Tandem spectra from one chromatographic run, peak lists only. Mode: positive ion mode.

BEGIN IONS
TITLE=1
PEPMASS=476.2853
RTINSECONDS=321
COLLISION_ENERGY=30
359.3105 663
123.0419 999
88.1121 770
74.0964 928
71.0339 639
END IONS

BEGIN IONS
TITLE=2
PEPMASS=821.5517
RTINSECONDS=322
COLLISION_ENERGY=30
821.5480 21
185.0764 82
184.0732 999
124.9997 22
104.1067 16
86.0964 37
END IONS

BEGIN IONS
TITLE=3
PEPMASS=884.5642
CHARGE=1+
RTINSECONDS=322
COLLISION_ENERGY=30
324.2015 19
247.7517 23
184.0731 999
184.0522 36
157.1040 17
100.9668 18
END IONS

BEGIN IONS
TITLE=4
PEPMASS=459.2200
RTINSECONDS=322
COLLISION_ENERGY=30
371.2244 475
206.8884 469
137.0576 561
123.0812 478
123.0419 999
119.0364 468
59.0603 644
57.9707 474
END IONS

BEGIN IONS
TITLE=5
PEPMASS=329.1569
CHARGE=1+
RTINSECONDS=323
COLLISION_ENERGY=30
329.1583 999
255.1218 713
163.8694 632
137.0569 560
92.0164 537
END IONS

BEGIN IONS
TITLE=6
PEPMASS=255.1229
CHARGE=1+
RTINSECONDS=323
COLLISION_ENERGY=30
219.1025 812
135.0829 934
95.0856 999
77.0607 868
END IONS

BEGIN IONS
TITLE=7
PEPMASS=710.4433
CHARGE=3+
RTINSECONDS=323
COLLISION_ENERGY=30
983.5817 114
982.5878 144
917.0651 189
916.5745 113
768.4672 129
710.4448 717
639.4086 210
572.3693 141
567.3660 122
533.8363 172
533.3311 302
499.3030 146
485.2876 192
391.7453 192
325.7224 127
298.2013 133
285.1829 190
284.6842 173
284.1861 132
216.1227 999
202.1075 227
184.0740 399
END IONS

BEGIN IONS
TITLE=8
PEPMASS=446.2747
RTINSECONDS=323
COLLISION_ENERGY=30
340.1577 384
123.0798 299
97.0636 351
88.1119 999
END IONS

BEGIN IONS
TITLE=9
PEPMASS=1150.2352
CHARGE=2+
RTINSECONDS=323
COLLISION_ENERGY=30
2002.2660 70
2001.2841 47
1832.1310 52
1719.0944 49
1150.2395 999
999.6519 62
999.1400 63
901.5858 52
768.4595 47
759.4926 53
568.3629 64
499.3004 108
485.2855 66
385.2692 92
367.2602 82
298.2011 80
285.1811 121
284.1863 56
216.1229 385
202.1073 141
184.1694 326
166.1588 150
END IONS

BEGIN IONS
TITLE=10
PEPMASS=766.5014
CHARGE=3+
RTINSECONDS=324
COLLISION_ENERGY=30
1001.6391 165
1001.1489 100
868.5486 111
768.4661 135
766.5125 106
695.4559 102
666.7639 97
617.9069 113
533.3342 181
517.3577 94
485.2861 134
476.3170 158
426.2730 112
334.7283 95
325.7226 119
285.1810 206
284.1859 132
216.1228 652
202.1072 300
184.1695 287
184.0731 999
166.1589 117
END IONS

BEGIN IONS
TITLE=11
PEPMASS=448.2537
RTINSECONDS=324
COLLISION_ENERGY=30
88.1116 999
87.5532 236
59.0604 241
END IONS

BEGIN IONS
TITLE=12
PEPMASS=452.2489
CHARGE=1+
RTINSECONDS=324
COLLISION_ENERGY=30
239.1490 999
181.8852 540
133.0857 545
89.0595 612
END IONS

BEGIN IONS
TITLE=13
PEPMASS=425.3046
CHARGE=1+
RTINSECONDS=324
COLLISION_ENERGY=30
425.3051 999
274.3128 642
123.0795 718
123.0419 739
80.9203 652
END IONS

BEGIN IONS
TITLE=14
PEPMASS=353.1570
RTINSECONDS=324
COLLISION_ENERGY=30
353.1548 999
222.7688 258
123.0804 459
86.8891 260
END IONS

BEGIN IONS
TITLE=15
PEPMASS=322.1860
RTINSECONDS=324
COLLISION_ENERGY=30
204.0879 999
98.9692 937
54.0332 979
END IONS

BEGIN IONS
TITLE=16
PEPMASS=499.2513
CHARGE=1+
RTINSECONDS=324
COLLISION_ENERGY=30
382.8442 857
191.8021 822
152.9272 844
59.0600 999
END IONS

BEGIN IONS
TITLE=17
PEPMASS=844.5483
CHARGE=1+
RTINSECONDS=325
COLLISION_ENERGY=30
844.5397 24
785.4604 18
661.4730 69
185.0767 27
184.0730 999
124.9999 17
104.1068 14
END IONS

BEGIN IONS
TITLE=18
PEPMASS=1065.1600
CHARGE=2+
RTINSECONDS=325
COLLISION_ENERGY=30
1833.1139 128
1832.1396 116
1549.9486 100
1265.7646 104
1065.1702 548
982.5880 91
858.0488 78
857.5473 80
782.4765 92
674.9185 88
581.3799 111
533.3310 91
499.3010 180
485.2843 133
391.7420 107
367.2589 104
298.2006 226
285.1813 184
217.1263 92
216.1228 999
202.1070 201
166.1588 206
END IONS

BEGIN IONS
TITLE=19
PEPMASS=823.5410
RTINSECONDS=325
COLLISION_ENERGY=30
823.5430 67
618.4122 29
617.9106 28
568.3621 25
567.3668 24
517.8621 26
517.3575 23
485.2843 40
476.8195 23
476.3164 34
385.2703 30
375.7646 42
367.2612 30
285.1812 92
284.1862 32
202.1071 127
185.0766 97
184.1692 117
184.0731 999
166.1591 47
123.1166 73
86.0963 36
END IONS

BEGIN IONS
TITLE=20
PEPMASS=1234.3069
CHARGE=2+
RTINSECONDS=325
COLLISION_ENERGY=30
2285.4541 175
2001.2985 139
1719.1040 113
1234.3129 999
1185.2723 121
1184.7688 195
1184.2744 120
1084.7111 165
1084.2128 188
1083.7118 134
1043.1655 129
901.5957 154
658.9460 132
467.3470 225
385.2705 226
367.2610 184
302.1958 144
285.1822 265
284.1862 115
202.1068 137
185.1727 111
184.1693 837
END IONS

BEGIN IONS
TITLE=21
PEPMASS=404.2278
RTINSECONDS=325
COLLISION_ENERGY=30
393.9868 305
175.2021 300
150.1662 299
97.0644 347
88.1119 999
END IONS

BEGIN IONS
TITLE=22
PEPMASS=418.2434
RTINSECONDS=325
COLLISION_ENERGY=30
301.6221 331
116.5495 408
100.3570 386
88.1119 999
59.0603 428
57.5971 352
END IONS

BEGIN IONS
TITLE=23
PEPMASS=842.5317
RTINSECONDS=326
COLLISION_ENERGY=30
842.5331 21
783.4620 39
660.4719 23
659.4650 190
186.0774 19
185.0766 54
184.0731 999
146.9818 11
124.9998 19
104.1067 11
END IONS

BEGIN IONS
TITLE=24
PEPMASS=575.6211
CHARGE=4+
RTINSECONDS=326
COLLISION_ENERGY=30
774.9744 197
768.4684 138
718.9608 126
717.9562 159
699.3996 125
667.9121 121
575.6209 999
545.0113 151
522.3420 342
522.0898 214
521.8433 171
485.2862 236
476.3172 143
432.7815 137
391.7446 239
335.2308 146
334.7287 358
285.1841 297
284.6825 333
284.1871 202
216.1224 447
202.1074 278
END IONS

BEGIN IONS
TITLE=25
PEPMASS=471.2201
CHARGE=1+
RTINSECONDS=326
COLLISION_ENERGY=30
131.8961 692
121.9276 759
109.8140 774
63.2048 644
59.0603 999
58.3936 730
58.2042 659
END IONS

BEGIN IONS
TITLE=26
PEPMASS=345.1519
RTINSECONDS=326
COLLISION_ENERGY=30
197.0769 606
120.6987 539
88.1119 999
60.0808 683
56.1853 568
END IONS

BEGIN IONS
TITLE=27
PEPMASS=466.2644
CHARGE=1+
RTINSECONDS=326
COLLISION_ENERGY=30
444.2278 932
407.7593 893
192.2281 923
102.0395 932
70.0438 999
END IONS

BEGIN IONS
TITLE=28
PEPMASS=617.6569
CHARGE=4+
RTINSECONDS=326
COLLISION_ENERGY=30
2178.0286 202
2169.9944 226
869.5685 315
718.4682 238
717.9539 183
617.6520 999
592.8896 392
585.3791 253
576.3744 180
517.3464 221
506.6663 250
476.3172 266
393.8490 211
376.2726 183
375.7672 287
334.7303 295
306.2003 167
284.6825 172
234.9525 170
184.1695 246
184.0735 409
END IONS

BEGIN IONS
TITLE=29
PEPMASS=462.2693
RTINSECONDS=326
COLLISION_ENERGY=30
424.1736 564
181.8647 612
132.9848 577
115.0764 635
113.0592 579
99.0440 866
88.1125 999
81.0681 559
END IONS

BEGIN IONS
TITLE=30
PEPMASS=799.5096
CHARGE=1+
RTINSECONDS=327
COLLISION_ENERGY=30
185.0767 108
184.0730 999
124.9998 25
86.0961 43
END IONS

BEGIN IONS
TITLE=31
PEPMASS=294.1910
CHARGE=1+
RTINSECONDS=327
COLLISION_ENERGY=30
220.3973 957
185.7205 968
104.7022 999
100.3839 932
71.2198 927
END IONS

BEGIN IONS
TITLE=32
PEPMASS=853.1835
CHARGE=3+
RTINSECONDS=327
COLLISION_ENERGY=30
994.5779 23
853.1868 195
794.5073 23
782.1465 29
669.5078 46
533.3339 26
426.2683 23
391.7443 31
325.7231 22
298.2020 34
285.1825 44
265.9181 21
216.1232 114
202.1087 28
185.0774 57
184.0732 999
184.0522 46
END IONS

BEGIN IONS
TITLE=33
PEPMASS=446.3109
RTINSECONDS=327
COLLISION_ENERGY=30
268.8878 228
101.0604 215
90.6003 205
88.1117 999
73.4693 219
END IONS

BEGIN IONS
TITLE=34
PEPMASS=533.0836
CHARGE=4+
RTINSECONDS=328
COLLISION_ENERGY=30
699.4082 503
633.3856 589
533.0852 399
526.8263 301
485.2885 473
480.3040 387
480.0555 373
479.8041 433
479.5581 647
450.6203 457
450.2884 642
426.2766 279
392.2462 474
391.7431 556
378.9110 259
291.1909 246
285.1833 369
284.6834 641
284.1843 277
245.1496 270
216.1222 999
202.1078 759
END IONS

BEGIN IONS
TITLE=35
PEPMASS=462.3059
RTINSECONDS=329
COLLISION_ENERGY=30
169.0856 390
102.1280 588
88.1118 999
59.0603 644
END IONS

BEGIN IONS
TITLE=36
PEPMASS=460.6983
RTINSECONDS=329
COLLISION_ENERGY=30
384.8777 386
143.0941 432
123.1171 485
119.0853 715
108.0758 285
102.1278 509
97.0643 310
88.1120 776
83.0848 328
59.0602 999
56.0453 297
53.0058 278
END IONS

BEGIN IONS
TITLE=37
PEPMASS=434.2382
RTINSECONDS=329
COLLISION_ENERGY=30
338.3395 387
149.1103 402
121.0572 412
88.1122 999
END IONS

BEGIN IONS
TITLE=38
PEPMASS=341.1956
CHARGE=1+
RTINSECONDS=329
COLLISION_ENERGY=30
279.8721 999
240.4828 991
158.7667 941
154.9511 924
END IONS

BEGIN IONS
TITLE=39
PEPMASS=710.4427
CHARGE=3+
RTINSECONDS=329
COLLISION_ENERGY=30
982.5906 281
917.0688 245
916.5519 171
710.4431 999
699.4039 163
639.7395 338
639.4046 468
639.0717 357
568.3631 185
533.8347 209
533.3333 379
485.2856 246
426.2716 184
391.7444 193
325.7224 279
298.2012 262
285.1827 305
284.6838 226
284.1848 202
216.1229 967
202.1072 376
166.1590 166
END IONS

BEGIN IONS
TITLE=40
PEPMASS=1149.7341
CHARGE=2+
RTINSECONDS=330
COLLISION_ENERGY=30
1151.2451 229
1149.7382 999
1043.1737 219
958.5939 145
942.1145 122
901.5820 147
901.0936 130
782.4771 121
650.4333 119
568.3663 129
499.3041 173
485.2900 141
467.3436 130
385.2701 172
367.2602 124
298.2010 346
285.1814 413
284.1841 161
216.1224 306
202.1074 259
184.1695 605
166.1588 350
END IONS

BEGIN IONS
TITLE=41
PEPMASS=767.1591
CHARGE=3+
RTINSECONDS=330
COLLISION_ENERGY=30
868.5576 78
767.1573 897
695.7928 109
639.4048 89
628.7520 92
628.4216 80
617.9080 114
574.3713 99
567.8717 84
567.3688 108
432.7812 87
426.2723 118
334.7275 94
325.7252 79
285.1828 195
284.6843 88
284.1874 96
216.1230 181
202.1075 235
184.1703 145
184.0731 999
166.1589 99
END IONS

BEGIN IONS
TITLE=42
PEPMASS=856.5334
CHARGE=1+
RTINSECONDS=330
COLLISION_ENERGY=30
631.2106 16
606.3821 36
185.0769 37
184.0732 999
184.0520 37
END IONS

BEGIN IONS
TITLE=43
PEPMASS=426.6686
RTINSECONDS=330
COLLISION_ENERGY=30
265.7461 823
143.0941 999
88.1117 861
88.0282 736
72.0817 858
59.0608 961
END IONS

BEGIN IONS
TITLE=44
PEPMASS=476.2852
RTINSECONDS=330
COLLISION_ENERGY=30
308.3033 915
114.9603 775
97.0646 820
88.1117 999
59.0604 839
END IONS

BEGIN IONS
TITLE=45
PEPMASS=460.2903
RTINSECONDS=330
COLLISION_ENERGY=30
119.0857 999
88.1119 695
76.9642 401
59.0604 502
END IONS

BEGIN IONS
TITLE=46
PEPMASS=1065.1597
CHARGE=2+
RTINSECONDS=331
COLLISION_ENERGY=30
1833.1483 212
1832.1448 189
1549.9437 172
1548.9385 168
1265.7617 179
1066.6705 168
1065.1686 999
958.6002 260
958.0997 199
858.0513 175
674.9225 166
581.3790 223
533.3322 168
499.3007 280
485.2852 175
367.2590 185
298.2010 715
285.1811 502
284.1854 176
216.1227 863
202.1071 336
166.1587 423
END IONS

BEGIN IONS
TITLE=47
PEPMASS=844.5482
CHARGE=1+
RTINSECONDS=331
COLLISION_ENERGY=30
844.5430 27
785.4678 29
662.4835 15
661.4781 138
185.0770 28
184.0731 999
146.9817 12
124.9995 24
104.1066 15
END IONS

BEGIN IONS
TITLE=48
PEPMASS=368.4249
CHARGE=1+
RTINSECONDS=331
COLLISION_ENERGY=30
368.4239 999
205.5084 120
92.6346 123
88.9879 105
64.7264 105
END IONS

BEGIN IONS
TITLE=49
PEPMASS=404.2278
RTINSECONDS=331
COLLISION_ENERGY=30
318.8870 266
138.2446 249
88.1122 999
53.4854 323
END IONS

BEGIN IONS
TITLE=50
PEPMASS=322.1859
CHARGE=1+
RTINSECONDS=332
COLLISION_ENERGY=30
283.4747 999
68.7414 900
68.2372 978
END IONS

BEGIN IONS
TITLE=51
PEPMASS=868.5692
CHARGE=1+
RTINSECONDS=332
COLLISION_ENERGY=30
868.5663 79
809.4703 31
685.4809 141
599.4857 33
518.4011 31
420.9844 28
372.0345 29
206.1332 27
185.0754 45
184.0732 999
184.0527 46
146.9822 36
124.9998 34
END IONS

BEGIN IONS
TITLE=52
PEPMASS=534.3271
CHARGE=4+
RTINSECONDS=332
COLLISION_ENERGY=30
1434.2000 998
553.9362 999
END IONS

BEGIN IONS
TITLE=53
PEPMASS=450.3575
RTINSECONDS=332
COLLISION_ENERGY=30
438.9341 357
191.9299 369
174.8663 346
88.1122 992
60.0807 999
59.0602 642
END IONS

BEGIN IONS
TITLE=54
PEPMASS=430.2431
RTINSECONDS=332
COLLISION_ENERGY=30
331.0202 333
146.3644 269
133.2856 246
88.1120 999
67.3654 242
END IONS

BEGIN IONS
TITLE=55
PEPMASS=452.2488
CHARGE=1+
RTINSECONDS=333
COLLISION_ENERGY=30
354.2948 669
239.1487 847
133.0856 999
60.9233 842
END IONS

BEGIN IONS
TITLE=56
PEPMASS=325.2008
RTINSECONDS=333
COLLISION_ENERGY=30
306.5302 620
181.4154 542
123.0809 999
106.7495 753
72.4364 659
END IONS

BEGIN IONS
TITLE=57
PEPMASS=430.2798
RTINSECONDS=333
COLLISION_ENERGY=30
214.3241 644
153.5026 619
112.9022 560
95.2666 623
88.1120 999
END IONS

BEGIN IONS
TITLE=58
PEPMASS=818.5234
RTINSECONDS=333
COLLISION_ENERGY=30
818.5255 21
801.0356 141
800.5347 130
768.4642 17
759.4496 24
650.4447 18
635.4619 76
608.9029 25
567.3687 18
367.2605 42
366.7652 16
285.1816 30
284.1859 29
202.1080 55
185.0775 18
184.1688 71
184.0730 999
166.1579 90
124.9996 17
123.1168 59
120.0577 43
86.0966 45
END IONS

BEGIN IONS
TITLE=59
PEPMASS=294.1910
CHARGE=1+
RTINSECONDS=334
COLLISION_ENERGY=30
279.2766 994
272.9648 875
208.7665 999
194.8772 892
145.8515 821
83.0658 826
END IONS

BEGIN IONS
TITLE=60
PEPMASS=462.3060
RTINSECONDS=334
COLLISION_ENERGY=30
113.0590 434
102.1274 805
99.0436 543
97.8641 447
97.0650 713
88.1120 999
END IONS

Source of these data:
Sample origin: Caenorhabditis elegans
MS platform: Thermo Orbitrap ID-X Tribrid
This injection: time: day 1 adult; material: whole worms (day 1 adults); method: positive mode lipidomics, C18; genotype: osm-8(dr170) ptr-23(dr180) double mutant; medium: NGM plates with OP50, 51 mM NaCl; chromatography: Reversed phase; Thermo Accucore Vanquish C18+ UHPLC (100 x 2.1mm, 1.5um)
Study: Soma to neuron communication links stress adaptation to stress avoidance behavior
